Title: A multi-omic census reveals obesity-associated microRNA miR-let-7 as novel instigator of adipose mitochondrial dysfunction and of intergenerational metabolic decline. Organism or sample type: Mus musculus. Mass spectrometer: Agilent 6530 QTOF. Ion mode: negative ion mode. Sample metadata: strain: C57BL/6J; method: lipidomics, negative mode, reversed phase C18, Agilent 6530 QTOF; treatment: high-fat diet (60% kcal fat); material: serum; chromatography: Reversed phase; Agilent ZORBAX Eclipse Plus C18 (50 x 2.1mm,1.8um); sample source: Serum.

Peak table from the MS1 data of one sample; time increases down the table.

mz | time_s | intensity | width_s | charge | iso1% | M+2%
269.245 | 284 | 1.7e3 | 8 | - | - | -
778.557 | 284 | 1.6e3 | 6 | - | - | -
874.552 | 284 | 1.3e3 | 10 | 1 | 68 | -
810.538 | 284 | 1.2e3 | 8 | - | - | -
1071.539 | 284 | 1.1e3 | 8 | - | - | -
367.357 | 284 | 1.3e3 | 7 | - | - | -
897.565 | 285 | 2.4e3 | 17 | 1 | 50 | -
978.570 | 285 | 1.6e3 | 15 | 1 | 60 | -
415.305 | 285 | 1.7e3 | 115 | - | - | -
732.559 | 286 | 1.6e3 | 10 | - | - | -
718.549 | 286 | 2.3e3 | 5 | 1 | 49 | -
944.562 | 286 | 2.1e3 | 7 | - | - | -
485.283 | 286 | 1.6e3 | 2 | - | - | -
417.326 | 286 | 1.3e3 | 34 | - | - | -
559.471 | 287 | 2.4e3 | 12 | 1 | 43 | -
377.095 | 287 | 2.3e3 | 9 | - | - | -
883.540 | 287 | 2.0e3 | 10 | - | - | -
278.186 | 287 | 1.7e3 | 3 | - | - | -
113.989 | 287 | 2.2e3 | 12 | - | - | -
134.047 | 287 | 1.6e3 | 9 | - | - | -
203.032 | 287 | 1.6e3 | 2 | - | - | -
253.143 | 287 | 1.4e3 | 5 | - | - | -
337.303 | 287 | 1.2e3 | 3 | - | - | -
269.130 | 287 | 1.2e3 | 4 | - | - | -
71.014 | 287 | 1.1e3 | 7 | - | - | -
856.568 | 288 | 3.2e3 | 5 | 1 | 51 | -
381.231 | 288 | 2.5e3 | 7 | - | - | -
378.100 | 288 | 2.2e3 | 5 | - | - | -
339.199 | 288 | 2.1e3 | 7 | - | - | -
158.938 | 288 | 2.0e3 | 9 | - | - | -
746.575 | 288 | 2.0e3 | 7 | - | - | -
365.265 | 288 | 1.9e3 | 8 | - | - | -
539.370 | 288 | 1.7e3 | 6 | - | - | -
359.007 | 288 | 1.4e3 | 3 | - | - | -
292.028 | 288 | 1.4e3 | 4 | - | - | -
296.096 | 288 | 1.3e3 | 8 | - | - | -
363.141 | 288 | 1.3e3 | 8 | - | - | -
320.233 | 288 | 1.3e3 | 5 | - | - | -
749.533 | 288 | 1.2e3 | 5 | - | - | -
165.039 | 288 | 1.2e3 | 6 | - | - | -
249.154 | 288 | 1.2e3 | 6 | - | - | -
844.562 | 288 | 1.1e3 | 5 | - | - | -
426.366 | 288 | 1.1e3 | 24 | - | - | -
128.035 | 288 | 3.0e3 | 7 | - | - | -
297.085 | 288 | 3.0e3 | 8 | - | - | -
430.157 | 288 | 2.9e3 | 12 | - | - | -
347.150 | 288 | 2.6e3 | 9 | - | - | -
135.030 | 288 | 2.4e3 | 8 | - | - | -
401.231 | 288 | 2.3e3 | 7 | - | - | -
161.047 | 288 | 2.3e3 | 8 | - | - | -
310.176 | 288 | 2.1e3 | 8 | - | - | -
242.067 | 288 | 2.0e3 | 7 | - | - | -
391.178 | 288 | 1.9e3 | 5 | - | - | -
186.039 | 288 | 1.8e3 | 9 | - | - | -
403.123 | 288 | 1.7e3 | 6 | - | - | -
417.036 | 288 | 1.7e3 | 7 | - | - | -
329.018 | 288 | 1.4e3 | 8 | - | - | -
1478.874 | 288 | 1.3e3 | 5 | 1 | 93 | -
349.238 | 288 | 1.2e3 | 7 | - | - | -
284.031 | 288 | 1.2e3 | 9 | - | - | -
397.334 | 288 | 1.1e3 | 10 | - | - | -
993.590 | 288 | 1.1e3 | 3 | - | - | -
709.021 | 288 | 1.1e3 | 9 | - | - | -
790.530 | 289 | 2.6e3 | 3 | - | - | -
101.022 | 289 | 2.6e3 | 6 | - | - | -
139.006 | 289 | 2.5e3 | 9 | - | - | -
365.033 | 289 | 2.3e3 | 7 | - | - | -
475.211 | 289 | 2.3e3 | 24 | - | - | -
210.040 | 289 | 2.2e3 | 5 | - | - | -
382.135 | 289 | 2.0e3 | 8 | - | - | -
269.244 | 289 | 1.8e3 | 4 | - | - | -
869.590 | 289 | 1.7e3 | 8 | - | - | -
455.014 | 289 | 1.7e3 | 8 | - | - | -
180.975 | 289 | 1.6e3 | 4 | - | - | -
215.039 | 289 | 1.5e3 | 9 | - | - | -
913.722 | 289 | 1.5e3 | 6 | - | - | -
425.257 | 289 | 1.5e3 | 8 | - | - | -
533.379 | 289 | 1.5e3 | 5 | - | - | -
221.073 | 289 | 1.5e3 | 4 | - | - | -
198.073 | 289 | 1.4e3 | 6 | - | - | -
464.140 | 289 | 1.4e3 | 6 | - | - | -
261.063 | 289 | 1.4e3 | 3 | - | - | -
367.006 | 289 | 1.3e3 | 6 | - | - | -
200.056 | 289 | 1.3e3 | 8 | - | - | -
255.095 | 289 | 1.2e3 | 4 | - | - | -
151.000 | 289 | 3.2e3 | 11 | - | - | -
387.219 | 289 | 3.1e3 | 7 | - | - | -
551.032 | 289 | 3.1e3 | 8 | - | - | -
160.061 | 289 | 3.0e3 | 8 | - | - | -
225.006 | 289 | 2.9e3 | 18 | - | - | -
224.031 | 289 | 2.8e3 | 8 | - | - | -
627.018 | 289 | 2.7e3 | 9 | - | - | -
209.006 | 289 | 2.7e3 | 6 | - | - | -
363.250 | 289 | 2.7e3 | 9 | - | - | -
118.970 | 289 | 2.5e3 | 6 | - | - | -
176.057 | 289 | 2.5e3 | 7 | - | - | -
297.148 | 289 | 2.3e3 | 5 | - | - | -
499.172 | 289 | 2.2e3 | 14 | - | - | -
446.373 | 289 | 2.1e3 | 11 | - | - | -
447.036 | 289 | 2.1e3 | 7 | - | - | -
105.018 | 289 | 1.8e3 | 10 | - | - | -
212.093 | 289 | 1.8e3 | 7 | - | - | -
146.981 | 289 | 1.7e3 | 6 | - | - | -
363.324 | 289 | 1.7e3 | 9 | - | - | -
280.103 | 289 | 1.6e3 | 9 | - | - | -
197.052 | 289 | 1.6e3 | 7 | - | - | -
633.034 | 289 | 1.5e3 | 9 | - | - | -
435.185 | 289 | 1.5e3 | 6 | - | - | -
449.004 | 289 | 1.5e3 | 7 | - | - | -
221.007 | 289 | 1.5e3 | 9 | - | - | -
493.371 | 289 | 1.5e3 | 7 | - | - | -
916.615 | 289 | 1.4e3 | 5 | - | - | -
156.028 | 289 | 1.4e3 | 7 | - | - | -
481.172 | 289 | 1.4e3 | 8 | - | - | -
884.567 | 289 | 1.4e3 | 9 | - | - | -
321.009 | 289 | 1.3e3 | 4 | - | - | -
469.283 | 289 | 1.3e3 | 7 | - | - | -
393.167 | 289 | 1.2e3 | 5 | - | - | -
545.412 | 289 | 1.2e3 | 6 | - | - | -
703.004 | 289 | 1.2e3 | 9 | - | - | -
573.389 | 289 | 1.1e3 | 3 | - | - | -
869.711 | 289 | 1.1e3 | 4 | - | - | -
186.112 | 289 | 1.1e3 | 13 | - | - | -
828.555 | 289 | 1.1e3 | 5 | - | - | -
174.003 | 290 | 3.3e3 | 10 | - | - | -
373.204 | 290 | 3.1e3 | 8 | - | - | -
456.996 | 290 | 2.9e3 | 8 | - | - | -
441.254 | 290 | 2.8e3 | 8 | - | - | -
292.200 | 290 | 2.3e3 | 10 | - | - | -
376.174 | 290 | 2.2e3 | 5 | - | - | -
621.001 | 290 | 2.0e3 | 8 | - | - | -
485.277 | 290 | 1.9e3 | 9 | - | - | -
529.299 | 290 | 1.7e3 | 5 | - | - | -
354.206 | 290 | 1.7e3 | 7 | - | - | -
242.064 | 290 | 1.6e3 | 3 | - | - | -
321.211 | 290 | 1.6e3 | 8 | - | - | -
115.032 | 290 | 1.5e3 | 4 | - | - | -
821.544 | 290 | 1.3e3 | 8 | 1 | 65 | -
1440.857 | 290 | 1.3e3 | 5 | 1 | 77 | -
104.034 | 290 | 1.3e3 | 7 | - | - | -
765.557 | 290 | 1.3e3 | 3 | - | - | -
419.237 | 290 | 1.3e3 | 11 | - | - | -
709.516 | 290 | 1.1e3 | 11 | - | - | -
280.980 | 290 | 1.1e3 | 3 | - | - | -
445.366 | 290 | 2.9e3 | 8 | - | - | -
300.011 | 290 | 2.5e3 | 10 | - | - | -
335.220 | 290 | 2.0e3 | 35 | - | - | -
278.188 | 290 | 2.0e3 | 7 | - | - | -
269.087 | 290 | 1.8e3 | 4 | - | - | -
361.130 | 290 | 1.7e3 | 9 | - | - | -
448.999 | 290 | 1.7e3 | 8 | - | - | -
187.021 | 290 | 1.5e3 | 3 | - | - | -
220.082 | 290 | 1.5e3 | 9 | - | - | -
558.457 | 290 | 1.3e3 | 16 | - | - | -
173.041 | 290 | 1.3e3 | 5 | - | - | -
589.381 | 290 | 1.3e3 | 3 | - | - | -
338.228 | 290 | 1.2e3 | 8 | - | - | -
740.538 | 290 | 1.1e3 | 12 | - | - | -
386.130 | 290 | 1.1e3 | 11 | - | - | -
359.188 | 291 | 2.9e3 | 8 | - | - | -
764.577 | 291 | 2.3e3 | 5 | - | - | -
325.311 | 291 | 1.9e3 | 18 | - | - | -
1051.576 | 291 | 1.5e3 | 7 | - | - | -
240.977 | 291 | 1.2e3 | 8 | - | - | -
137.033 | 291 | 1.1e3 | 6 | - | - | -
197.963 | 291 | 2.3e3 | 11 | - | - | -
376.179 | 291 | 1.9e3 | 3 | - | - | -
795.538 | 291 | 1.8e3 | 4 | - | - | -
129.055 | 291 | 1.4e3 | 11 | - | - | -
712.506 | 291 | 1.4e3 | 2 | - | - | -
490.282 | 291 | 1.2e3 | 64 | - | - | -
820.551 | 291 | 1.1e3 | 7 | - | - | -
557.455 | 292 | 1.9e3 | 15 | - | - | -
850.560 | 292 | 1.7e3 | 13 | 1 | 67 | -
784.549 | 292 | 1.6e3 | 6 | 1 | 59 | -
579.406 | 292 | 1.4e3 | 15 | - | - | -
253.139 | 292 | 1.2e3 | 9 | - | - | -
267.232 | 292 | 1.2e3 | 20 | - | - | -
285.183 | 292 | 1.1e3 | 5 | - | - | -
130.944 | 292 | 1.7e3 | 10 | - | - | -
101.934 | 292 | 1.7e3 | 10 | - | - | -
254.221 | 292 | 1.6e3 | 27 | - | - | -
672.520 | 292 | 1.5e3 | 6 | 1 | 52 | -
770.552 | 292 | 1.2e3 | 10 | - | - | -
321.005 | 292 | 1.2e3 | 5 | - | - | -
817.555 | 293 | 1.6e3 | 11 | - | - | -
203.032 | 293 | 1.5e3 | 7 | - | - | -
760.491 | 293 | 1.6e3 | 7 | - | - | -
737.508 | 293 | 1.3e3 | 3 | - | - | -
473.274 | 293 | 1.2e3 | 5 | - | - | -
1002.566 | 293 | 1.2e3 | 7 | - | - | -
808.551 | 293 | 1.3e3 | 9 | 1 | 59 | -
157.084 | 293 | 1.2e3 | 18 | - | - | -
269.090 | 294 | 2.2e3 | 16 | - | - | -
285.179 | 294 | 1.4e3 | 5 | - | - | -
776.585 | 294 | 1.1e3 | 2 | - | - | -
872.568 | 295 | 2.7e3 | 11 | 1 | 54 | -
1080.568 | 295 | 1.2e3 | 6 | - | - | -
1162.568 | 295 | 1.1e3 | 9 | 1 | 56 | -
740.560 | 295 | 1.1e3 | 7 | - | - | -
